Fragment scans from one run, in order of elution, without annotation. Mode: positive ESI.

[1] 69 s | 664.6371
241.9285 (8), 281.8970 (6), 311.1786 (9), 330.0530 (10), 331.9412 (5), 332.9465 (7), 333.9049 (25), 334.9761 (5), 335.9057 (4), 381.9594 (7), 407.9702 (8), 435.7719 (4), 449.2404 (8), 463.3969 (4), 487.1469 (4), 496.1427 (6), 497.1337 (7), 522.4279 (6), 537.0890 (4), 551.2312 (80), 552.1788 (23), 552.4064 (6), 553.1145 (14), 571.9907 (6), 590.0848 (7), 607.0377 (19), 607.2876 (100), 608.3069 (42), 609.2319 (11), 614.7996 (7), 617.3712 (7), 626.8975 (8), 644.0873 (6), 648.4603 (8), 650.2724 (4), 653.9904 (4)

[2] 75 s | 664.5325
241.8914 (7), 273.9934 (15), 275.8342 (7), 312.0880 (7), 331.9562 (10), 332.1429 (9), 333.1128 (13), 333.9921 (46), 334.9760 (21), 336.0100 (19), 355.1157 (10), 385.7715 (9), 400.8655 (6), 429.8425 (10), 452.0036 (6), 495.0383 (12), 495.2355 (12), 496.1721 (16), 533.1791 (11), 551.2087 (96), 551.7186 (13), 552.1818 (40), 552.2744 (6), 553.2755 (10), 571.2402 (12), 589.9905 (6), 607.3343 (100), 608.2910 (18), 608.5394 (12), 608.8071 (7), 609.3540 (10), 619.1382 (15), 628.2148 (12), 639.3766 (8), 647.2593 (12), 662.3039 (6)

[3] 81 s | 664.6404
237.8658 (4), 281.8028 (4), 305.8029 (8), 308.2113 (6), 332.0595 (8), 332.9460 (9), 333.7071 (14), 333.9563 (28), 334.9819 (28), 353.6787 (7), 358.9288 (7), 360.8029 (4), 379.9596 (5), 381.8707 (13), 386.9611 (7), 406.6799 (5), 473.9596 (6), 495.1930 (6), 496.1402 (8), 497.2021 (13), 532.9596 (11), 551.2121 (59), 552.1832 (21), 586.0858 (4), 588.2417 (4), 590.1643 (9), 591.2864 (8), 607.3057 (100), 607.5922 (5), 608.2734 (21), 614.6466 (5), 626.2092 (8), 627.2497 (7), 641.8676 (6), 645.0530 (7), 652.9596 (4)

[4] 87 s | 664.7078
211.8343 (12), 260.8969 (10), 311.1158 (10), 331.8687 (41), 334.0183 (43), 334.9583 (38), 381.9593 (7), 384.0533 (20), 407.1494 (7), 411.8973 (9), 439.4933 (19), 468.8343 (8), 471.2094 (8), 495.1271 (46), 496.1389 (25), 533.0825 (7), 550.9047 (8), 551.2283 (93), 552.0286 (22), 552.2728 (28), 553.1973 (20), 564.2404 (10), 564.9944 (8), 572.1155 (6), 574.9604 (8), 592.3838 (6), 607.2554 (100), 607.4387 (38), 608.4765 (31), 608.7513 (15), 609.2314 (13), 611.2405 (7), 618.3040 (7), 643.3038 (6), 644.5219 (10), 651.4594 (6)

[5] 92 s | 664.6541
238.8660 (6), 247.8969 (4), 291.8343 (9), 331.7820 (6), 332.0531 (12), 332.9130 (15), 333.9598 (19), 334.9155 (13), 382.1504 (4), 392.1473 (5), 399.0845 (5), 419.8660 (4), 452.0844 (4), 495.2581 (7), 523.5530 (4), 536.9279 (6), 551.1697 (41), 552.1958 (12), 553.0843 (6), 565.0845 (5), 587.0847 (4), 590.5538 (6), 592.3030 (5), 606.4178 (8), 607.2946 (100), 608.3198 (25), 609.3411 (5), 609.4923 (4), 616.9645 (5), 617.6898 (7), 628.3458 (6), 633.9605 (4), 645.2168 (5), 646.3775 (7), 647.1946 (9), 647.8054 (4)

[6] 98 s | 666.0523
195.8656 (8), 213.0212 (16), 224.0200 (14), 267.9903 (13), 276.7411 (10), 307.9378 (15), 310.0204 (17), 324.9568 (12), 326.8654 (13), 332.0041 (17), 332.9448 (8), 333.9708 (100), 335.0291 (68), 336.0070 (36), 355.4280 (12), 381.4286 (13), 409.8848 (16), 429.1177 (10), 497.1752 (14), 510.7596 (11), 552.2182 (40), 553.1719 (20), 581.3650 (8), 590.0221 (10), 607.7240 (12), 608.2147 (26), 608.4097 (31), 609.3687 (8), 610.3344 (12), 617.7097 (15), 620.1969 (17), 628.5535 (18), 629.1105 (13), 645.2571 (8), 648.3318 (9), 653.9913 (10)

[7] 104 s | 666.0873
211.9280 (12), 219.8655 (9), 247.9283 (20), 255.1781 (28), 280.0217 (10), 307.9774 (12), 311.0227 (16), 311.9337 (15), 319.0221 (11), 326.0222 (11), 331.8680 (9), 334.0009 (90), 334.9870 (100), 335.9053 (22), 337.0091 (10), 359.2765 (15), 386.3021 (11), 387.7093 (19), 407.9022 (11), 409.9234 (14), 497.2032 (19), 551.3157 (19), 552.1765 (16), 553.2178 (13), 572.3030 (20), 574.2675 (14), 590.2421 (15), 591.3036 (10), 600.9347 (13), 608.3728 (68), 609.1985 (10), 630.8766 (12), 642.1995 (10), 647.3354 (21), 648.1480 (11), 649.2340 (23)

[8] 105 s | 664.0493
223.8970 (9), 331.8105 (8), 332.0217 (15), 333.9097 (37), 334.0892 (21), 334.7736 (4), 336.0469 (6), 368.3661 (6), 389.3715 (5), 436.8970 (6), 495.1556 (30), 496.1051 (10), 496.3343 (5), 515.0837 (4), 551.1830 (70), 551.4265 (7), 552.2284 (23), 555.1598 (5), 566.4911 (6), 572.1475 (6), 582.1158 (6), 584.1467 (6), 588.2094 (4), 601.1130 (8), 606.1700 (6), 607.3422 (100), 608.0243 (6), 608.2836 (24), 608.7430 (7), 620.3027 (6), 629.3973 (4), 635.9623 (8), 637.3643 (4), 645.9755 (8), 647.6179 (7), 648.3970 (6)

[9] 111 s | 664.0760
223.8563 (12), 311.1577 (7), 319.9591 (7), 331.9193 (29), 333.9657 (30), 334.9265 (49), 380.7735 (9), 381.9895 (7), 385.0841 (7), 407.7086 (9), 463.2734 (12), 495.0957 (9), 495.3421 (7), 496.0594 (25), 525.9283 (7), 535.2713 (7), 548.9598 (12), 551.2351 (100), 552.1896 (70), 556.3971 (15), 566.1410 (7), 569.9287 (9), 572.9595 (8), 582.9596 (9), 588.0293 (13), 588.1465 (8), 600.6476 (18), 607.3024 (91), 607.9897 (6), 608.2747 (11), 615.5540 (8), 624.7739 (7), 627.1011 (8), 628.7748 (10), 629.7512 (12), 646.3967 (7)

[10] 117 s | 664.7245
250.8345 (5), 305.7099 (4), 311.0847 (6), 329.9937 (9), 331.9869 (16), 332.9336 (8), 334.0009 (43), 334.8525 (20), 383.9283 (11), 385.1805 (7), 495.0599 (7), 496.8341 (6), 542.8967 (4), 551.2914 (58), 551.7932 (6), 552.2893 (28), 553.2069 (10), 553.4121 (5), 563.6561 (5), 583.1545 (7), 589.2090 (5), 606.5544 (6), 607.3218 (100), 607.7706 (6), 608.2333 (32), 608.3472 (6), 609.4628 (6), 610.2717 (6), 618.8364 (5), 629.1930 (6), 636.0843 (6), 642.5609 (12), 646.3657 (10), 646.9305 (6), 647.2530 (6), 652.1783 (6)

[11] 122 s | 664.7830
225.9901 (6), 279.7729 (9), 280.9907 (7), 331.9748 (31), 333.9580 (64), 334.9586 (37), 357.1154 (10), 365.9279 (7), 380.9280 (6), 382.1779 (6), 495.0896 (15), 510.0216 (8), 526.0479 (12), 527.0219 (7), 551.1321 (36), 552.2106 (18), 553.2593 (10), 571.1466 (6), 574.1782 (11), 590.3359 (16), 591.2581 (11), 598.7726 (9), 606.7101 (9), 607.3311 (100), 608.3652 (19), 608.9013 (14), 609.4407 (6), 617.7091 (10), 618.4852 (11), 619.2719 (6), 627.2271 (8), 629.2674 (17), 629.9592 (6), 646.2728 (13), 647.1780 (13), 662.2591 (9)

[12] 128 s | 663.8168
192.8653 (5), 205.8968 (6), 285.9909 (5), 308.1152 (9), 329.9616 (5), 331.0219 (6), 332.0228 (26), 333.9538 (49), 338.1152 (5), 345.2725 (10), 407.8036 (5), 414.2719 (4), 427.0223 (5), 494.0844 (7), 495.1079 (35), 496.1102 (12), 534.8967 (7), 539.3342 (9), 551.2126 (100), 552.1805 (53), 554.2092 (4), 560.0842 (8), 574.3695 (4), 587.1331 (5), 590.0055 (17), 601.1640 (17), 607.3208 (81), 607.5917 (7), 608.2426 (40), 612.5589 (6), 616.1159 (7), 618.1762 (9), 619.1468 (11), 626.9909 (6), 628.1787 (5), 646.0857 (10)

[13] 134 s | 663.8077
196.0854 (10), 283.9747 (9), 285.9905 (12), 311.1472 (10), 331.9128 (26), 332.8893 (9), 334.0822 (37), 340.4039 (7), 360.3535 (11), 410.8622 (10), 451.9301 (17), 495.0993 (22), 496.0625 (31), 501.3967 (8), 539.2402 (8), 540.0530 (9), 550.0847 (7), 551.2013 (74), 552.1550 (32), 552.4760 (7), 566.4906 (17), 570.1788 (8), 588.2096 (8), 590.2100 (7), 597.8973 (10), 607.3097 (100), 608.1895 (40), 608.3486 (24), 616.1666 (11), 618.3970 (11), 626.2822 (7), 634.3445 (8), 643.9905 (7), 646.2196 (8), 652.8981 (13), 661.2091 (8)

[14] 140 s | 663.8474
262.8670 (7), 278.0546 (19), 313.9906 (8), 331.7411 (13), 332.0912 (21), 333.0123 (11), 333.9590 (59), 335.9905 (12), 337.0841 (14), 337.9592 (9), 351.8974 (12), 382.0371 (10), 395.8966 (9), 407.9952 (7), 485.9902 (8), 495.0791 (19), 496.1460 (19), 501.0850 (7), 511.1497 (9), 548.8337 (7), 551.3196 (83), 552.3019 (53), 576.2412 (11), 588.4282 (12), 589.2184 (9), 592.1451 (7), 599.0219 (8), 607.2322 (100), 607.4836 (27), 608.3503 (54), 609.3965 (10), 616.0595 (9), 619.2096 (10), 628.2430 (10), 646.0623 (18), 652.7095 (9)

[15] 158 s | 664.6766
211.9615 (8), 251.9592 (9), 265.7719 (8), 277.1862 (25), 308.7090 (7), 332.0096 (7), 333.9243 (34), 334.8891 (19), 335.0759 (17), 360.9906 (12), 365.2422 (11), 410.1163 (7), 439.7107 (9), 451.0538 (23), 452.8034 (10), 490.7744 (10), 495.0189 (17), 495.2818 (9), 496.0980 (13), 503.2131 (15), 525.4597 (11), 551.0547 (20), 551.2853 (78), 552.2347 (78), 553.1156 (18), 586.8040 (9), 592.3347 (8), 606.8051 (12), 607.3397 (100), 608.2982 (57), 609.2914 (11), 617.8340 (10), 628.1494 (9), 637.3038 (7), 643.9589 (8), 647.2095 (9)

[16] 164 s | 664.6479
283.8338 (6), 305.9594 (6), 331.9127 (13), 333.9842 (28), 334.1181 (6), 334.9370 (15), 336.0216 (9), 409.9276 (7), 451.0219 (15), 452.8970 (6), 477.9282 (15), 483.0223 (10), 495.3335 (5), 496.0410 (8), 497.1154 (9), 549.3877 (7), 551.1104 (75), 551.3442 (29), 552.2580 (37), 553.2587 (13), 553.7422 (6), 560.0537 (6), 587.1932 (13), 588.8474 (18), 607.3230 (100), 607.9824 (15), 608.3127 (47), 609.4945 (6), 616.8044 (7), 617.0917 (5), 625.7720 (10), 629.5875 (9), 644.0023 (6), 645.0472 (10), 646.2471 (10), 647.2405 (9)

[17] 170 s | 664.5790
228.7407 (8), 237.9911 (7), 267.2718 (10), 275.8875 (11), 285.1778 (9), 305.7718 (7), 308.0522 (11), 331.8989 (13), 333.9721 (25), 335.0331 (23), 351.9324 (24), 408.0529 (13), 409.0854 (8), 425.8653 (9), 494.8976 (9), 495.1444 (11), 495.6788 (8), 496.0594 (19), 497.1383 (21), 551.1459 (100), 551.5389 (16), 552.2064 (36), 552.5691 (10), 567.0896 (8), 579.8553 (8), 588.1281 (13), 607.2974 (71), 607.5052 (7), 608.3285 (56), 627.6469 (7), 629.0844 (15), 634.0540 (7), 636.8040 (16), 645.0573 (7), 645.3110 (11), 646.3220 (26)

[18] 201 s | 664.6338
214.0335 (6), 239.8031 (5), 286.2727 (5), 308.0533 (5), 329.9134 (5), 331.9036 (12), 333.9405 (50), 337.8972 (6), 380.7725 (7), 381.0594 (6), 381.9837 (12), 407.8967 (13), 411.8343 (7), 468.9767 (6), 495.0220 (8), 495.2144 (7), 496.1347 (8), 536.1125 (7), 551.2714 (79), 552.2402 (40), 553.1038 (11), 560.3964 (9), 563.7101 (6), 581.1464 (6), 586.8359 (9), 591.4241 (5), 603.9913 (6), 604.3383 (6), 607.2988 (100), 607.9299 (12), 608.3245 (47), 609.1334 (12), 618.2420 (5), 628.0236 (6), 628.4305 (5), 644.2098 (6)

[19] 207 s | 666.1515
199.8966 (21), 291.9738 (24), 311.0679 (26), 315.0218 (21), 331.9044 (72), 332.9690 (22), 333.8918 (92), 334.0662 (48), 334.9345 (45), 335.8793 (48), 336.0823 (33), 336.9692 (44), 337.9372 (26), 353.9592 (24), 377.9805 (37), 383.9594 (22), 388.2426 (28), 388.9254 (25), 391.9804 (43), 410.0394 (30), 536.1784 (36), 551.1295 (26), 552.2168 (73), 552.4342 (27), 569.5217 (26), 590.4032 (24), 591.2243 (41), 594.1527 (30), 601.9900 (32), 607.2803 (38), 608.0558 (29), 608.2847 (100), 609.1367 (52), 629.3967 (27), 635.8046 (25), 646.8658 (23)

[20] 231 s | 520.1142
251.7661 (12), 264.8660 (4), 282.9595 (4), 309.0775 (10), 327.2411 (8), 337.9267 (4), 339.9904 (13), 354.0526 (4), 397.1783 (6), 400.9587 (5), 431.9595 (12), 439.1320 (6), 444.0931 (26), 446.8654 (9), 459.9872 (5), 461.0532 (14), 465.3971 (15), 474.0222 (6), 476.1154 (4), 479.0456 (10), 482.0041 (5), 500.0448 (100), 501.0861 (34), 501.7101 (13), 502.1056 (7), 503.0511 (34), 503.9603 (12), 509.0823 (7), 511.8344 (21)

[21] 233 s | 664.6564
218.8344 (10), 225.9903 (7), 238.9280 (8), 309.8662 (25), 331.9343 (21), 332.7097 (14), 334.1102 (59), 334.9090 (16), 461.8343 (9), 495.1442 (63), 496.0458 (12), 497.2805 (9), 522.8966 (7), 530.8655 (11), 535.3344 (14), 544.2726 (8), 549.7404 (10), 550.9010 (13), 551.2181 (62), 552.1584 (32), 553.0575 (22), 553.9503 (13), 574.2097 (7), 581.0508 (10), 589.2480 (7), 599.2405 (11), 607.2853 (100), 608.2491 (93), 609.4307 (12), 617.2333 (25), 618.9854 (17), 640.8358 (8), 643.3417 (13), 646.0847 (12), 647.1510 (10), 647.8727 (7)

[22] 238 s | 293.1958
192.0233 (7), 258.0277 (13), 259.0070 (3), 274.9880 (100), 276.0238 (17)

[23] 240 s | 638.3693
294.8348 (18), 311.8347 (21), 321.9595 (32), 328.9904 (25), 339.1805 (17), 339.8965 (27), 345.8654 (18), 346.1188 (39), 356.0858 (35), 369.7417 (28), 380.0849 (23), 404.8641 (41), 432.0215 (21), 454.1781 (29), 470.9910 (37), 475.7719 (21), 496.9291 (38), 538.0469 (39), 545.0538 (20), 564.1156 (23), 569.2714 (18), 580.5216 (29), 589.4319 (23), 591.0951 (56), 593.0511 (35), 601.2408 (24), 603.0273 (97), 603.4625 (30), 609.1155 (23), 617.9603 (19), 618.1902 (35), 618.9317 (54), 619.9097 (22), 620.1250 (100), 622.1470 (31), 626.6472 (43)

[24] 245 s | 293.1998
169.0521 (5), 234.0224 (9), 258.1150 (10), 264.0828 (6), 274.9186 (100), 276.0275 (20)

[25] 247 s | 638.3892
225.0531 (22), 227.8971 (33), 235.0218 (36), 255.0531 (24), 304.9593 (29), 307.7339 (36), 332.0530 (39), 334.1088 (32), 338.0843 (72), 358.9602 (38), 361.9278 (42), 366.0544 (26), 380.1393 (88), 389.6634 (68), 397.0220 (35), 402.3311 (21), 457.8028 (21), 459.0832 (20), 468.1474 (23), 485.9137 (71), 486.1335 (42), 496.0217 (21), 502.1471 (28), 540.8966 (80), 556.8823 (100), 564.1466 (39), 573.9315 (21), 576.2091 (46), 591.9601 (25), 601.5059 (31), 617.8406 (22), 619.2263 (94), 620.0939 (38), 620.8279 (20), 621.2072 (96), 625.8345 (25)

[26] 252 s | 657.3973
335.9884 (4), 338.9594 (4), 348.8984 (5), 353.9283 (4), 361.7729 (10), 396.2104 (3), 398.8969 (3), 402.7406 (3), 457.9278 (3), 465.8969 (4), 485.9495 (13), 486.9702 (6), 494.1161 (4), 504.0019 (20), 504.9915 (4), 580.5859 (4), 593.1129 (6), 598.0271 (3), 604.7715 (4), 621.0745 (20), 622.2214 (5), 630.9612 (8), 638.7735 (7), 639.1181 (100), 640.0974 (39), 647.1158 (6)

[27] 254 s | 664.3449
317.7723 (5), 329.8660 (4), 333.9540 (20), 335.0243 (6), 337.9930 (5), 369.8029 (7), 376.9278 (6), 381.9026 (10), 495.1403 (13), 496.0844 (8), 515.8970 (10), 534.2408 (4), 536.5219 (5), 550.4938 (8), 551.2081 (51), 552.2198 (40), 553.2357 (10), 575.9609 (6), 585.0613 (6), 586.8932 (11), 587.9282 (6), 595.8342 (5), 607.2937 (100), 608.1974 (9), 608.4525 (6), 609.9282 (12), 617.0529 (7), 618.0447 (6), 626.8046 (6), 634.0695 (10), 635.2404 (5), 644.5235 (6), 644.9764 (11), 646.0065 (7), 646.7998 (5), 647.1178 (6)

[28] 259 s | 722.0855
253.8668 (4), 363.8972 (7), 364.9140 (10), 367.8655 (4), 400.8343 (5), 412.1945 (15), 413.0321 (6), 535.9913 (4), 558.2937 (8), 574.2501 (87), 575.2806 (26), 576.2491 (15), 645.9908 (5), 646.3087 (4), 656.9825 (7), 657.2291 (3), 659.2305 (20), 662.0685 (4), 677.1794 (6), 683.2725 (5), 684.0302 (5), 687.4919 (4), 696.2719 (4), 702.2550 (16), 703.0016 (3), 703.5775 (5), 704.3704 (100), 705.0284 (3), 705.2916 (22), 705.5484 (18), 720.3383 (81), 720.4967 (25)

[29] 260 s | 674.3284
275.8957 (7), 320.9354 (8), 336.8932 (6), 345.8409 (9), 361.9616 (9), 363.9202 (100), 364.9213 (36), 365.9405 (26), 366.9284 (19), 383.7992 (8), 396.6792 (6), 431.8457 (6), 506.8207 (12), 518.3966 (6), 569.5908 (7), 570.0635 (11), 570.9025 (10), 581.6800 (7), 585.2123 (8), 585.8643 (10), 591.9185 (10), 600.2114 (6), 608.9732 (14), 609.6790 (6), 610.7869 (6), 611.1309 (8), 612.0446 (8), 620.9734 (6), 630.0644 (42), 631.1122 (26), 633.2743 (6), 636.1449 (11), 636.9985 (6), 654.1075 (7), 655.1598 (11), 657.0235 (9)

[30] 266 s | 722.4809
396.1620 (4), 575.3646 (3), 576.2791 (27), 577.2676 (18), 656.0848 (3), 662.2425 (9), 664.0505 (4), 674.1444 (4), 702.3804 (4), 703.1500 (5), 704.4220 (100), 705.4029 (49), 706.3412 (12), 720.3290 (6)

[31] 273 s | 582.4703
260.1686 (4), 287.8661 (9), 299.7895 (9), 300.9039 (6), 301.9573 (17), 302.9259 (5), 308.7408 (3), 316.9280 (4), 317.8885 (52), 318.8544 (7), 319.8847 (21), 320.8333 (11), 335.8220 (5), 418.0215 (3), 472.9596 (3), 489.9589 (15), 490.9235 (8), 496.8344 (4), 499.0334 (5), 508.0268 (12), 508.8466 (5), 515.8619 (6), 517.0002 (4), 528.0896 (4), 529.0138 (6), 543.9713 (5), 544.9476 (7), 545.9891 (100), 546.4004 (3), 547.0330 (48), 561.8591 (7), 562.0685 (11), 563.1631 (6), 563.3307 (4), 564.0057 (89), 565.0072 (30)

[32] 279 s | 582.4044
233.8027 (17), 262.9594 (40), 265.9154 (16), 266.0563 (13), 287.0217 (21), 326.9594 (24), 331.8658 (35), 333.8696 (20), 366.7398 (13), 380.8642 (12), 390.9595 (22), 462.0843 (31), 500.6991 (19), 508.0842 (22), 509.3657 (33), 518.7714 (13), 522.7756 (17), 523.2722 (19), 527.0878 (30), 527.9902 (22), 534.0227 (32), 538.6807 (42), 538.9734 (14), 544.0265 (24), 545.9318 (17), 549.0923 (80), 555.7404 (26), 559.0533 (20), 561.8940 (75), 562.0867 (27), 563.1030 (100), 564.0602 (16), 564.2783 (14), 564.7729 (25), 565.1449 (47), 577.7148 (33)

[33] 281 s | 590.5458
220.0075 (49), 266.7406 (33), 279.8030 (32), 307.9021 (24), 308.1295 (20), 332.9905 (70), 333.8199 (100), 334.9943 (29), 337.0397 (70), 343.8029 (21), 378.9591 (23), 392.0532 (31), 392.7097 (39), 394.0007 (29), 404.8661 (25), 420.1161 (21), 489.7092 (36), 503.0846 (27), 504.9610 (28), 514.1920 (35), 517.1155 (22), 519.6781 (53), 525.1154 (54), 528.1183 (29), 531.1741 (34), 536.9714 (38), 544.1006 (38), 544.9600 (37), 548.0226 (25), 551.0071 (33), 552.9466 (49), 570.1261 (68), 570.9932 (71), 571.7120 (38), 571.9407 (23), 573.0870 (58)

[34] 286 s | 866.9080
380.0698 (6), 412.1372 (37), 413.1297 (10), 414.1026 (4), 574.1747 (6), 575.2722 (3), 720.3686 (100), 720.6703 (4), 721.3668 (38), 722.4005 (26), 849.2213 (4), 850.4590 (18)

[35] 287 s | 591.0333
230.1157 (30), 236.8966 (26), 255.8628 (30), 278.9280 (27), 308.0217 (22), 316.9591 (19), 330.6812 (25), 332.1099 (22), 335.1696 (31), 336.0615 (32), 343.9144 (28), 344.8961 (18), 387.7405 (33), 397.1161 (19), 427.9899 (17), 446.9769 (52), 455.8664 (17), 490.1150 (19), 490.8343 (31), 504.8685 (26), 513.1157 (25), 518.1154 (22), 526.0840 (28), 526.9650 (100), 529.0529 (27), 538.9592 (31), 544.0471 (37), 549.8347 (22), 551.0848 (21), 555.9911 (41), 564.8352 (38), 565.6945 (19), 571.2567 (33), 573.0842 (46), 574.0647 (27), 574.4266 (38)

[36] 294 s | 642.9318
203.0254 (8), 289.9276 (3), 291.8903 (3), 310.9594 (7), 321.9391 (12), 330.9363 (5), 351.8057 (3), 353.2093 (4), 359.9906 (4), 388.1796 (4), 389.8095 (3), 411.0339 (100), 412.0143 (9), 432.8035 (5), 452.9184 (5), 457.8341 (4), 486.0027 (5), 487.7640 (4), 487.9557 (6), 505.8138 (8), 508.2726 (4), 519.2191 (7), 536.1336 (7), 537.1384 (5), 538.7411 (4), 570.1155 (7), 590.3658 (3), 605.9611 (6), 607.0219 (3), 623.1412 (91), 624.1008 (49), 625.2163 (34)

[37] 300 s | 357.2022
257.9177 (40), 259.0217 (7), 279.9285 (95), 280.9960 (20), 297.9417 (28), 307.1187 (4), 328.8343 (12), 336.8332 (4), 338.9522 (100), 339.8820 (12), 340.0515 (4), 341.8344 (12)

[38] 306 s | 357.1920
247.1779 (13), 257.9918 (14), 277.0220 (26), 279.7382 (5), 280.8691 (39), 337.2079 (15), 337.9279 (42), 338.8306 (100)

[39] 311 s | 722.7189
253.0250 (5), 380.0373 (3), 398.1872 (27), 399.2016 (6), 560.3276 (79), 561.2881 (17), 600.0288 (5), 644.1431 (3), 646.2136 (3), 647.2400 (4), 660.1719 (5), 662.1481 (5), 702.3054 (9), 703.1207 (4), 703.3221 (3), 704.3925 (100), 705.0056 (5), 705.3877 (36), 706.2982 (8)

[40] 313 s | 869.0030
380.1767 (6), 398.1665 (58), 399.2049 (17), 400.2024 (4), 560.2539 (6), 706.4334 (100), 707.4332 (42), 708.4565 (10), 722.4261 (98), 723.4092 (46), 724.3836 (8)

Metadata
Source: Fungi
Acquired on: amaZon X
Preparation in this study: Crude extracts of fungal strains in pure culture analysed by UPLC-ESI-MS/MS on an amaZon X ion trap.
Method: UPLC-ESI-MS/MS, amaZon X
Setting: root endosphere isolate
Material: crude extract of pure fungal culture
Dataset: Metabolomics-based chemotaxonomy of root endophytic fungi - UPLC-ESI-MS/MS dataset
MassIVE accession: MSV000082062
